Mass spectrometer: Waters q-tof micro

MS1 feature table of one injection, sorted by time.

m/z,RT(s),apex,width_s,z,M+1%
809.648,356,2.5e3,3,-,-
804.645,356,2.2e3,4,1,55
828.701,356,4.2e3,3,1,24
827.627,356,3.4e3,2,-,-
708.510,356,3.2e3,14,-,-
746.598,356,2.0e3,4,-,-
854.688,357,3.7e3,2,-,-
607.565,357,2.6e3,2,1,28
677.543,357,1.4e3,2,1,37
788.662,357,6.1e3,1,-,-
770.572,357,5.5e3,4,-,-
920.710,357,5.0e3,4,-,-
874.666,357,2.8e3,3,1,57
946.719,357,1.8e3,2,-,-
711.532,357,1.5e3,4,-,-
870.679,357,1.5e3,2,-,-
921.715,357,3.1e3,4,-,-
647.498,357,2.0e3,1,1,38
631.528,358,2.2e3,2,-,-
787.694,358,1.6e3,1,-,-
905.668,359,6.0e3,3,1,83
878.674,359,2.2e3,3,-,-
766.656,359,1.1e4,2,1,61
822.621,359,9.9e3,3,1,53
826.660,359,8.4e3,3,-,-
184.075,359,1.5e3,3,-,-
653.548,359,2.6e3,2,-,-
631.563,359,2.6e3,2,1,46
604.604,359,2.0e3,2,1,39
830.666,359,1.2e4,5,1,51
842.717,359,3.5e3,5,-,-
852.646,359,3.1e3,2,-,-
746.604,359,2.4e3,3,-,-
749.602,359,2.1e3,2,-,-
878.652,359,1.9e3,1,-,-
1022.757,360,1.9e3,3,1,79
848.667,360,1.7e3,2,-,-
628.603,360,1.2e4,3,1,53
646.614,360,9.0e3,2,1,41
801.678,360,5.7e3,1,-,-
850.670,360,5.1e3,4,-,-
882.694,360,2.9e3,5,1,62
684.569,360,7.4e3,3,-,-
851.660,360,3.5e3,3,-,-
832.244,360,2.2e3,2,1,75
793.680,360,1.7e3,2,-,-
849.696,360,1.5e3,1,-,-
704.667,360,6.4e3,2,1,57
808.623,360,5.5e3,2,1,53
801.608,360,2.3e3,1,1,48
832.234,360,1.7e3,3,-,-
746.617,361,1.5e3,2,-,-
800.646,361,9.2e3,5,-,-
761.583,361,1.7e3,3,-,-
944.709,361,7.5e3,2,1,52
972.743,361,3.0e3,4,-,-
622.612,361,5.2e3,3,-,-
823.681,361,2.0e3,3,-,-
788.616,361,1.5e3,3,-,-
811.667,362,8.0e3,3,1,63
849.679,362,5.6e3,3,-,-
822.659,362,3.8e3,3,-,-
775.627,362,3.5e3,1,1,46
841.711,362,3.1e3,4,-,-
660.565,362,2.9e3,3,-,-
647.454,362,1.8e3,1,-,-
186.222,362,1.5e3,5,-,-
804.648,362,5.5e3,2,1,59
711.531,362,4.3e3,3,1,50
644.593,362,4.3e3,3,1,43
695.556,362,3.2e3,3,1,55
623.617,362,2.7e3,4,-,-
880.694,362,2.0e3,3,-,-
973.745,362,1.9e3,7,-,-
690.606,362,2.4e3,3,-,-
782.605,362,1.7e3,3,1,40
774.628,362,6.3e3,2,-,-
658.554,362,1.6e3,3,-,-
878.698,363,1.1e4,4,1,64
921.705,363,2.3e3,2,-,-
642.578,363,1.7e3,2,1,41
686.589,363,3.1e3,2,-,-
666.647,363,1.8e3,2,-,-
840.681,363,1.7e3,2,-,-
900.677,363,1.6e3,3,-,-
920.706,364,4.6e3,4,-,-
634.550,364,2.1e3,2,-,-
721.507,364,3.5e3,14,-,-
919.697,364,3.1e3,2,-,-
593.594,364,2.6e3,2,1,39
856.682,364,2.9e3,2,-,-
875.652,364,2.2e3,3,-,-
688.615,364,1.6e3,2,-,-
596.597,364,5.6e3,3,1,40
751.411,364,4.1e3,7,-,-
753.409,364,2.4e3,5,-,-
669.540,364,2.0e3,3,-,-
841.642,364,1.7e3,1,-,-
805.676,365,3.1e3,6,1,20
685.516,365,2.7e3,2,-,-
